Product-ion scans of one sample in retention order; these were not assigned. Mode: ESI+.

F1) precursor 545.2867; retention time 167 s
 ProductMz I(rel) (%)
=====================
   545.286        100
   542.280         16
   337.105         10
   534.297          9
   542.779          5
   133.082          5
   543.282          4
   534.805          4
   338.113          3
   512.278          3
    89.056          2
   173.079          2
   243.123          2
   287.161          2
   349.196          2
   217.106          2
   327.179          2
   175.094          2

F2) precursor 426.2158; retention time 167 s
 ProductMz I(rel) (%)
=====================
   426.217        100
   423.703          4
   274.144          3
   163.030          2
    89.050          2
   424.210          2
   394.278          2
   100.045          2
   133.082          2
   252.121          2
   195.061          2
   268.096          2
   210.118          2
   219.071          2
   392.080          2
   129.050          2
   415.732          2
   361.141          2

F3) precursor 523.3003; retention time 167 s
 ProductMz I(rel) (%)
=====================
   133.083        100
   512.278         57
   177.110         42
   520.760         42
   337.106         31
    89.052         30
   195.115         28
   331.170         27
   294.166         24
   272.155         23
   287.147         23
   151.089         22
   178.121         22
   283.178         21
   477.223         20
   369.026         19
   457.255         19
   481.763         19

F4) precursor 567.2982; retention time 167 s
 ProductMz I(rel) (%)
=====================
   567.300        100
    89.054         13
   564.288         11
   565.312         10
   337.103          8
   564.779          8
   556.813          6
   243.129          4
   199.086          4
   409.173          4
   129.055          3
   294.069          3
   481.268          3
   518.177          3
   137.060          3
   519.559          3
   534.311          3
   193.099          3

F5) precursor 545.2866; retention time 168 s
 ProductMz I(rel) (%)
=====================
   545.286        100
   542.276         19
   337.103          9
   542.775          8
   543.275          7
    89.054          6
   534.808          6
   534.298          6
   177.110          5
   261.133          4
   217.102          4
   133.082          3
   155.067          3
   437.236          2
   233.075          2
   542.177          2
    87.039          2
   331.178          2

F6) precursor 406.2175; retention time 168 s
 ProductMz I(rel) (%)
=====================
   406.217        100
   404.200          6
   198.116          3
   131.067          3
   158.997          2
   316.127          2
   177.103          2
   219.126          2
   403.220          2
   404.135          2
    89.053          2
   337.098          2
   304.066          2
   114.098          2
   331.169          2
   259.099          2
   349.114          2
   314.940          2

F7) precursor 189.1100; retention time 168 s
 ProductMz I(rel) (%)
=====================
   189.109        100
   171.099         36
    97.095         14
   125.091         10
   143.114          8
   105.029          7
    84.084          6
   175.023          5
   101.054          5
   100.067          5
   109.097          5
   153.086          5
   181.954          4
   173.006          3

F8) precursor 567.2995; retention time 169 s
 ProductMz I(rel) (%)
=====================
   567.299        100
   564.290         16
   564.791          9
   565.295          6
   133.081          5
   556.304          5
   556.808          5
    89.053          4
   287.149          2
   349.182          2
   155.070          2
   177.112          2
   265.163          2
   243.119          1
   283.174          1
   481.262          1
   393.217          1
   557.292          1

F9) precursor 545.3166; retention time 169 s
 ProductMz I(rel) (%)
=====================
   133.082        100
   542.277         86
   337.108         79
    89.054         79
   177.112         42
   338.108         42
   195.120         40
   239.151         29
   331.172         21
   534.291         21
   327.201         20
   534.790         18
   199.096         16
   294.168         16
   149.056         16
   306.158         15
   543.281         15
   283.178         15

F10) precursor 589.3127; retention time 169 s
 ProductMz I(rel) (%)
=====================
   589.313        100
   586.307         23
   586.807         21
   177.111         10
   587.304         10
   133.083          8
   349.181          6
   556.307          6
   178.109          5
   337.104          5
   579.322          5
   578.830          5
    89.054          4
   157.085          4
   564.789          3
   117.047          3
   403.186          3
   481.260          3

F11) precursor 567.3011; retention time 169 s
 ProductMz I(rel) (%)
=====================
   567.299        100
   133.082         16
   564.291         13
   556.308         10
   564.790          9
    89.053          9
   177.108          7
   195.121          5
   556.809          5
   151.094          4
   565.307          4
    87.037          3
   272.141          3
   393.206          3
   349.181          3
   437.232          2
   199.094          2
   327.198          2

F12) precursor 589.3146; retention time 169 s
 ProductMz I(rel) (%)
=====================
   589.313        100
   586.304         19
   586.808         15
   587.310          7
   133.082          6
   578.324          4
   578.820          3
   177.111          3
    89.056          3
   349.185          2
   534.305          2
   305.154          2
   393.211          2
   287.149          2
   426.242          1
   283.203          1
   569.007          1
   375.199          1

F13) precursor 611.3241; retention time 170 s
 ProductMz I(rel) (%)
=====================
   611.325        100
   609.325         13
   608.312         12
   608.817         10
   600.332          9
   133.083          7
   578.316          5
   305.169          4
    89.054          4
   481.270          4
   600.839          3
   349.192          3
   177.106          3
   579.339          3
   287.151          3
   337.101          2
   459.246          2
   578.809          2

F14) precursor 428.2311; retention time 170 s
 ProductMz I(rel) (%)
=====================
   428.230        100
   425.719         14
   167.112          5
   210.126          5
   177.106          4
   133.080          4
   188.106          4
   199.094          4
   387.077          4
   395.233          3
   426.214          3
   319.047          3
   340.127          3
   365.074          3
   145.079          2
   217.098          2
   371.907          2
   335.097          2

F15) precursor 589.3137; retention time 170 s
 ProductMz I(rel) (%)
=====================
   589.311        100
   586.304         16
   586.808         12
   578.324         10
   578.821          5
   133.082          5
   587.311          4
    89.054          3
    87.036          2
   587.813          2
   437.238          2
   287.149          2
   243.119          1
   221.137          1
   393.203          1
   261.130          1
   481.262          1
   131.062          1

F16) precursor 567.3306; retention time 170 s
 ProductMz I(rel) (%)
=====================
   133.082        100
    89.055         46
   239.147         35
   556.314         27
   564.282         27
   177.109         23
   564.785         23
   331.172         22
   195.119         18
   272.158         18
   228.126         17
   327.204         16
   283.167         16
   287.148         16
   556.815         16
   113.053         15
   131.065         14
   338.193         14

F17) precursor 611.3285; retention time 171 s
 ProductMz I(rel) (%)
=====================
   611.324        100
   608.317         19
   608.817         15
   609.319          5
   600.839          5
   609.823          4
    89.053          4
   600.336          4
   177.108          3
   133.083          2
   283.176          2
   199.092          2
   601.343          2
   287.149          2
   155.066          2
   243.124          2
   360.709          2
   349.175          2

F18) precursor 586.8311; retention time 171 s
 ProductMz I(rel) (%)
=====================
   133.083        100
    89.054         72
   578.320         60
   578.818         51
   331.173         32
   177.111         27
   175.095         26
   371.224         25
   567.323         23
   287.143         23
   155.067         19
   481.265         19
   243.122         19
   437.234         18
   459.279         18
   250.137         18
   261.123         18
   339.171         18

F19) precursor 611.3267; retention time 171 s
 ProductMz I(rel) (%)
=====================
   611.326        100
   608.316         16
   608.818         12
   600.336          8
   609.323          6
   133.082          5
   600.837          4
   601.332          3
    89.053          3
   177.109          2
   609.822          2
   239.145          2
   283.174          1
   371.235          1
   437.234          1
   261.131          1
   481.254          1
   287.147          1

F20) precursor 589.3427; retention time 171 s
 ProductMz I(rel) (%)
=====================
   133.081        100
   586.304         78
    89.054         68
   587.301         44
   177.108         38
   337.106         38
    87.040         29
   578.326         27
   287.147         26
   305.160         26
   243.119         23
   586.802         21
   195.123         20
   283.173         20
   327.196         18
   239.156         17
   245.140         16
   197.112         16

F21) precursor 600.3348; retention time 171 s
 ProductMz I(rel) (%)
=====================
   600.333        100
   133.082         81
    89.054         68
   481.264         41
    87.039         37
   177.109         27
   393.212         24
   305.156         23
   589.337         22
   598.353         22
   598.261         22
   261.130         20
   437.238         19
   230.110         18
   111.038         17
   525.291         16
   195.118         15
   349.181         15

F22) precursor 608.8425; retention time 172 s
 ProductMz I(rel) (%)
=====================
   600.334        100
   133.083         94
   600.834         91
    89.055         86
   177.114         41
   349.179         35
   305.158         33
   331.181         31
   243.117         29
   199.093         25
   601.340         24
   437.237         22
   239.147         21
   470.275         20
   287.147         19
   207.049         19
   393.212         18
   525.294         18

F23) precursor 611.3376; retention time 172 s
 ProductMz I(rel) (%)
=====================
   133.083        100
   608.318         81
    89.053         65
   177.109         54
   609.321         44
   287.147         31
   608.828         25
   600.329         24
   195.120         23
   331.170         18
   131.065         18
   481.262         16
   137.053         15
   283.166         15
   327.200         14
   371.229         13
   375.204         12
   586.311         12

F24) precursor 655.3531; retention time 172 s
 ProductMz I(rel) (%)
=====================
   655.350        100
   652.342         15
   338.108         12
   337.102         12
   652.852          9
    89.053          8
   133.082          5
   653.355          5
   177.108          5
   339.109          5
   622.846          4
   644.854          4
   287.144          4
   305.158          3
   393.207          2
   437.236          2
   622.351          2
   420.232          2

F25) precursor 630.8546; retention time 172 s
 ProductMz I(rel) (%)
=====================
   622.349        100
   133.082         79
   622.846         52
   177.111         42
   623.357         42
   393.209         36
   261.129         30
    89.055         27
   155.068         26
   349.183         23
   481.259         18
   569.312         18
   305.158         18
   437.237         18
   327.198         17
   608.311         17
   514.296         15
   601.335         14

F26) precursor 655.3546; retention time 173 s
 ProductMz I(rel) (%)
=====================
   655.350        100
   652.341         16
   652.850         14
   133.082          8
   653.345          7
   337.102          6
   644.363          6
   177.110          5
   644.860          5
   338.108          4
    89.054          3
   283.174          3
   393.212          2
   261.119          2
   630.313          2
   155.068          2
   327.197          2
   349.189          2

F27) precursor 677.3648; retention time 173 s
 ProductMz I(rel) (%)
=====================
   677.365        100
   674.351         14
   365.135         13
   674.851         12
   337.104         11
   666.367          9
   133.081          7
   675.362          6
   177.111          5
   366.144          4
   481.263          4
   283.178          4
   338.102          4
   675.858          3
   131.068          3
   666.863          3
   663.355          2
   337.266          2

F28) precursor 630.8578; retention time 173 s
 ProductMz I(rel) (%)
=====================
   133.082        100
    89.053         44
   622.349         42
   177.111         40
   199.096         26
   622.849         24
   393.208         19
   287.150         19
   157.078         15
   283.172         14
   243.124         14
   481.260         13
   331.176         13
    87.036         12
   608.327         12
   221.135         12
   151.097         11
   525.290         11

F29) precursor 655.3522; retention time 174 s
 ProductMz I(rel) (%)
=====================
   655.352        100
   652.341         16
   652.855         11
   644.358          8
   338.106          6
   133.081          6
   177.107          4
   337.106          4
    89.052          4
   653.359          4
   644.866          3
   622.844          2
   653.849          2
   327.200          2
   243.121          2
   645.362          2
   287.147          1
   437.234          1

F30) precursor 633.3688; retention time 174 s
 ProductMz I(rel) (%)
=====================
   133.081        100
   630.329         78
   177.109         62
    89.055         58
   630.833         49
   622.343         36
   331.177         32
   283.173         23
   344.173         22
   371.225         19
   327.204         19
   195.116         18
   622.843         17
   631.840         16
   239.146         15
   287.149         15
   590.351         13
   305.160         13

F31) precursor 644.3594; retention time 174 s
 ProductMz I(rel) (%)
=====================
   644.351        100
   133.084         48
    89.054         40
   437.232         37
   177.107         32
   349.186         31
   525.288         29
   393.211         23
   641.319         23
   243.122         22
   481.269         22
   633.858         21
   239.147         17
   175.096         17
   633.373         17
   547.267         16
   371.228         15
   526.288         14

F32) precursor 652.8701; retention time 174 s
 ProductMz I(rel) (%)
=====================
   337.105        100
   133.081         23
   644.362         17
   644.855         17
    89.053         15
   177.110         13
   338.107         10
   134.087          7
   199.096          7
   525.288          6
    87.036          6
   283.173          6
   459.277          6
   481.263          6
   645.871          6
   371.232          5
   221.137          5
   294.171          5

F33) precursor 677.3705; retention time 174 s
 ProductMz I(rel) (%)
=====================
   677.365        100
   674.355         20
   674.868          9
   133.083          9
   675.359          7
   365.138          6
   666.375          6
   177.110          6
    89.054          5
   667.377          4
   666.878          4
   337.102          3
   675.856          2
   437.235          2
   371.227          2
   366.139          1
   525.290          1
   178.111          1

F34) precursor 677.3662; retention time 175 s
 ProductMz I(rel) (%)
=====================
   677.364        100
   674.356         18
   674.862         13
   666.376          7
    89.054          7
   133.082          5
   675.365          4
   666.878          4
   365.139          3
   177.111          3
   667.379          2
   283.170          2
   337.108          2
   393.207          1
   221.139          1
   331.174          1
   525.290          1
   243.120          1

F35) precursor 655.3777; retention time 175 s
 ProductMz I(rel) (%)
=====================
   133.082        100
   177.111         65
   652.846         61
   652.342         47
    89.054         45
   338.107         37
   287.149         24
   337.105         24
   239.147         23
   221.134         21
   653.345         19
   644.366         19
   228.124         17
   305.157         16
   283.174         14
   644.860         14
   375.199         13
   261.132         13

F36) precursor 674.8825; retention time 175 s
 ProductMz I(rel) (%)
=====================
   133.080        100
   666.374         72
    89.053         58
   177.108         49
   666.870         44
   199.095         37
   437.236         32
   525.290         31
   217.101         27
   667.367         25
   393.212         24
   243.125         23
   305.155         22
   672.918         22
   633.360         20
   481.261         19
   221.133         18
   663.915         17

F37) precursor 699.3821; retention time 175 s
 ProductMz I(rel) (%)
=====================
   699.377        100
   696.883         14
   696.375         13
   133.081         11
   697.374         10
   688.381          6
   688.884          6
    89.053          4
   697.880          3
   689.389          3
   419.227          3
   666.870          3
   525.292          2
   177.111          2
   239.144          2
   375.200          2
   666.362          2
   641.626          2

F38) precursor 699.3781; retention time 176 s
 ProductMz I(rel) (%)
=====================
   699.378        100
   696.369         20
   696.873         16
   697.375          9
   688.385          5
   133.082          5
   689.395          5
   688.889          4
   177.109          3
    89.052          3
   697.865          2
   217.100          1
   481.273          1
   525.292          1
   287.155          1
   624.899          1
   371.224          1
   415.260          1

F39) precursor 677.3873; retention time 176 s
 ProductMz I(rel) (%)
=====================
   133.082        100
   674.354         91
   177.109         63
    89.054         58
   666.375         44
   675.349         35
   666.876         25
   674.870         22
   419.236         19
   371.231         18
   633.377         18
    87.040         16
   316.180         16
   283.177         16
   375.194         15
   365.143         15
   569.309         15
   272.148         14

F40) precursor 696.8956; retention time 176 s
 ProductMz I(rel) (%)
=====================
   177.109        100
   133.082         78
    89.054         68
   688.887         51
   688.391         44
   305.159         33
   349.178         29
   694.914         23
   195.121         22
   437.241         21
   221.139         21
   283.180         19
   243.121         19
   613.352         17
   134.086         17
   189.045         17
   689.390         16
   199.101         16

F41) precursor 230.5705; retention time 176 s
 ProductMz I(rel) (%)
=====================
   105.028        100
   197.009         48
   215.021         39
   149.056         32
   207.052         31
   178.999         30
   225.065         17
   145.012         14
   181.036         14
   163.025         14
   106.031         12
   150.059         12
   160.986         12
   216.028          7
   212.096          4

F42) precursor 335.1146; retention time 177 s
 ProductMz I(rel) (%)
=====================
   230.069        100
   231.070          5

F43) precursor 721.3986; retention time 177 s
 ProductMz I(rel) (%)
=====================
   721.392        100
   718.381         19
   133.083         14
   718.889         12
   710.402          7
   719.386          7
   177.111          7
   415.255          5
    89.052          4
   175.096          3
   710.913          3
   375.195          3
   371.229          3
   217.100          3
   327.202          3
   239.152          2
   221.141          2
   508.127          2

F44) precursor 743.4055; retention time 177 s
 ProductMz I(rel) (%)
=====================
   743.404        100
   740.393         14
   740.907         12
   741.411         10
   732.413          7
   733.421          5
   732.911          4
   133.081          4
    89.053          2
   481.264          2
   459.283          2
   265.167          2
   569.316          2
   710.910          2
   327.194          2
   371.227          2
   177.112          2
   349.178          2

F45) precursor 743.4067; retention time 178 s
 ProductMz I(rel) (%)
=====================
   743.403        100
   740.909         16
    89.053         15
   133.082         15
   740.395         14
   732.409         12
   741.402         10
   177.110          8
   732.919          3
   221.139          3
   733.425          3
   733.916          3
   437.241          2
   243.121          2
   569.311          2
    87.037          2
   349.185          2
   371.227          2

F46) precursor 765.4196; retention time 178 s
 ProductMz I(rel) (%)
=====================
   765.418        100
   762.414         13
   762.920         10
   133.081          8
   763.416          7
   349.188          5
   754.928          5
   754.448          4
    95.043          2
   763.898          2
   331.177          2
   131.069          2
   356.046          2
   559.203          2
   667.484          2
   177.113          2
   481.259          2
   763.026          2

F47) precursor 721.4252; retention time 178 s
 ProductMz I(rel) (%)
=====================
    89.054        100
   133.080         79
   719.385         71
   177.113         66
   718.915         58
   719.906         38
   415.252         37
   283.176         35
   710.895         35
   696.356         28
   710.420         28
   718.373         28
   175.095         27
   383.009         24
   511.995         22
   233.073         21
   241.147         20
   484.190         20

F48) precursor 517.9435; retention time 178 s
 ProductMz I(rel) (%)
=====================
   517.941        100
   516.270         27
   515.936         26
   133.081          7
   393.210          5
   488.050          4
   481.274          3
   222.138          3
   262.121          3
   211.170          3
   216.079          3
   411.126          3
   437.233          3
   233.081          3
   382.959          3
   448.222          3
   514.880          3
   499.217          2

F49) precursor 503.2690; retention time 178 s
 ProductMz I(rel) (%)
=====================
   503.265        100
   501.591         34
    89.054         23
   133.083         21
   144.074         16
   177.105         15
   349.178         14
   501.254         13
   482.267         12
   199.096          7
   236.963          7
   238.979          7
   303.189          7
   464.246          7
   406.996          7
   500.965          7
   327.218          6
   377.139          6

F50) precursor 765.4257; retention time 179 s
 ProductMz I(rel) (%)
=====================
   765.416        100
   133.081         17
   763.440         16
   762.937         11
   754.429          9
   177.108          8
   754.921          6
    89.053          4
   155.066          3
   507.274          3
   762.425          3
   733.432          3
   755.923          3
   287.155          2
   545.604          2
   283.171          2
   437.240          2
   491.307          2

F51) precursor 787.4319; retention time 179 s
 ProductMz I(rel) (%)
=====================
   787.430        100
   784.419         12
   784.937         10
    89.055          8
   785.450          8
   776.433          7
   133.081          6
   525.278          5
   177.110          5
   337.102          4
   754.420          3
   360.715          3
   776.936          3
   437.232          2
   777.432          2
   388.321          2
   241.135          2
   693.221          2

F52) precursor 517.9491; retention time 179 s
 ProductMz I(rel) (%)
=====================
   517.942        100
   516.276         37
   515.935         35
    89.054         24
   437.230         15
   177.112         12
   133.096         11
    87.038          9
   481.260          9
   188.113          9
   211.165          8
   133.079          8
   516.234          8
   287.151          8
   113.058          7
   428.685          7
   514.984          7
   470.039          7

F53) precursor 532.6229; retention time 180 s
 ProductMz I(rel) (%)
=====================
   530.612        100
   530.944         77
   133.082         33
    89.055         30
   525.291         28
   437.235         26
   349.184         23
   188.102         20
   232.130         18
   177.112         18
   309.171         18
   243.124         16
   131.065         14
   305.155         14
   481.249         13
   328.168         12
   521.504         12
   355.088         12

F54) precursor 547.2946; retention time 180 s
 ProductMz I(rel) (%)
=====================
   337.105        100
   547.293         92
   545.286         38
   545.620         32
    89.053         17
   338.107         16
   233.074         12
   134.083          8
   481.254          7
   393.202          6
   133.078          5
   177.107          5
   207.054          4
    90.054          4
   196.028          4
   454.986          4

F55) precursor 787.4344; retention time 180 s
 ProductMz I(rel) (%)
=====================
   787.431        100
   784.931         25
   133.083         23
   177.109         20
   784.421         15
   776.938          9
   785.415          9
   736.409          7
   741.378          7
   785.461          6
   437.231          6
   733.043          6
   690.725          6
   481.263          6
   525.284          6
    87.038          6
   744.428          6
   207.027          5

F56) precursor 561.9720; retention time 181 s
 ProductMz I(rel) (%)
=====================
   561.966        100
   559.961         53
   560.299         34
    89.055         17
   133.082         11
   554.631          9
   437.232          9
   177.108          8
   349.182          6
   415.254          6
   551.306          6
   553.304          5
   311.207          5
   552.607          5
   503.274          5
   305.152          4
   554.862          4
   445.909          4

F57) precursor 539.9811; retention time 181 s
 ProductMz I(rel) (%)
=====================
    89.055        100
   133.084         60
   177.107         35
    87.038         31
   175.099         18
   371.224         16
   256.805         14
   264.188         14
   376.223         13
   138.055         13
   179.093         13
   289.171         12
   483.267         12
   503.309         12
   197.116         12
   294.169         12
   335.173         11
   350.194         11

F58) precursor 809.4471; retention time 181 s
 ProductMz I(rel) (%)
=====================
   809.445        100
    89.051         16
   133.080         16
   807.456         15
   806.944         10
   806.436          8
   698.391          8
   792.901          8
   287.146          7
   721.711          7
   775.301          7
   182.043          7
   576.939          7
   580.947          7
   798.950          7
   271.028          7
   373.188          7
   556.964          7

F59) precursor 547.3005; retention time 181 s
 ProductMz I(rel) (%)
=====================
   337.103        100
   338.108         29
   545.621         26
   233.074         21
   545.282         18
    89.052         10
   133.081         10
   210.118          7
   481.255          7
   177.119          6
   166.085          6
   532.608          6
   252.076          6
   542.234          6
   349.189          5
   269.822          5
    87.043          5
   339.202          5

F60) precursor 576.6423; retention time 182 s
 ProductMz I(rel) (%)
=====================
   576.641        100
   574.635         38
   365.136         35
   574.977         29
    89.054         24
   261.108         14
   177.109         13
   544.712         12
   337.096          9
   393.204          9
   569.321          9
   133.083          8
   442.494          8
   574.289          8
   459.275          8
   430.876          7
   467.738          7
   569.073          7

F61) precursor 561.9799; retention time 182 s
 ProductMz I(rel) (%)
=====================
   559.960        100
    89.055         50
   133.080         37
   560.305         36
   177.111         20
   134.085         16
   554.634         16
   481.255         15
   437.241         15
   317.196         14
   199.123         13
   542.569         13
   445.932         12
   337.094         12
   541.534         11
   502.158         11
   418.058         11
   487.946         11

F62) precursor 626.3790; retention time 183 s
 ProductMz I(rel) (%)
=====================
   623.033        100
   624.036         34
   593.339         10
   594.334          9
   541.005          7
   469.247          7
   133.086          6
   595.343          5
   622.043          5
   155.087          5
   559.015          4
   622.010          4

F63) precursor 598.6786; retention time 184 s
 ProductMz I(rel) (%)
=====================
   595.350        100
   596.351         65
   470.265         51
   345.181         27
   471.268         21
   346.185          7

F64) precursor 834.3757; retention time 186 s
 ProductMz I(rel) (%)
=====================
   180.100        100
   305.183         46
   530.195         32
   834.370         15
   531.209         14
   181.100         12
   306.181         10
   689.811          6
   532.200          5
   776.467          5

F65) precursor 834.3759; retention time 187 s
 ProductMz I(rel) (%)
=====================
   180.099        100
   530.195         46
   305.187         45
   834.373         44
   531.198         20
   181.100         13
   306.189         10
   532.191          6

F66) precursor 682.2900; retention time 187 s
 ProductMz I(rel) (%)
=====================
   331.202        100
   365.136         82
   337.106         35
   333.215         30
   338.106         26
   208.130         25
   322.113         22
   682.295         19
   332.204         15
   405.211         14
   280.138         14
   395.987         10
   380.223         10
   305.186          9
   449.216          9
   246.147          9
   331.124          9
   351.131          8

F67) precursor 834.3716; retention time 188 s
 ProductMz I(rel) (%)
=====================
   180.100        100
   305.185         49
   530.195         40
   834.376         29
   531.196         17
   306.192         15
   181.100          9
   532.203          7

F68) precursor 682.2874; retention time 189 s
 ProductMz I(rel) (%)
=====================
   365.139        100
   331.204         63
   208.131         56
   337.105         40
   278.123         32
   333.216         29
   447.194         29
   449.204         28
   366.141         26
   332.207         26
   322.111         21
   338.108         18
   359.242         14
   628.224         14
   462.171         13
   421.141         12
   234.900         11
   192.098         11

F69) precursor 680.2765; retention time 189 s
 ProductMz I(rel) (%)
=====================
   365.134        100
   331.203         69
   337.104         47
   322.108         22
   333.209         19
   555.190         12
   206.121         12
   332.208         11
   278.119         11
   449.210         11
   680.278         10
   338.119          9
   448.212          8
   265.194          8
   207.125          7
   291.166          7
   557.664          7
   366.143          7

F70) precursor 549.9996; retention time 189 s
 ProductMz I(rel) (%)
=====================
   337.105        100
   338.104         26
    89.056         16
   199.124         15
   133.082         11
   221.132          9
   233.080          8
   548.051          7
   271.130          7
   311.055          7
   339.111          7
   547.968          6
   529.347          6
   327.161          5
   458.490          5
    80.047          5
   262.108          5
   173.075          5

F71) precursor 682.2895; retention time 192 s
 ProductMz I(rel) (%)
=====================
   333.219        100
   365.137         67
   208.131         41
   337.098         37
   334.219         17
   338.108         17
   366.145         13
   503.769         10
   294.187         10
   650.018         10
   371.242          9
   405.225          8
   401.835          8
   209.135          7
   534.523          7
   483.050          7
   354.106          7
   206.110          6

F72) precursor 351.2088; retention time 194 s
 ProductMz I(rel) (%)
=====================
   349.200        100
   349.167         25
   333.206         12
   246.117         10
    95.080          9
   217.079          9
   308.045          8
   137.007          8
   333.291          8
   170.114          7
   234.983          7
   290.785          7
   335.145          7
   261.126          7
   290.226          7
   304.105          7
   340.051          7
   340.322          7

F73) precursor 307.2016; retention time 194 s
 ProductMz I(rel) (%)
=====================
   182.115        100
   307.200         54
   247.180         12
   122.092         11
   183.120         11
   305.143          7
   248.179          6
   126.090          6
   164.103          5
   289.186          4

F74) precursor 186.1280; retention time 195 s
 ProductMz I(rel) (%)
=====================
   163.113        100
   145.098         28
   186.132         20
   181.124         17
    89.034         15
   181.035         14
   164.115         12
   165.082         10
    93.031         10
   121.062          9
   182.125          9
    79.016          8
   107.047          8
    85.041          7
    85.053          7
    75.020          7
   146.956          7
    97.039          6

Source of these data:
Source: Homo sapiens
Mass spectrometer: maXis
Material: feces
Clinical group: healthy
Data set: DrugMetabolism
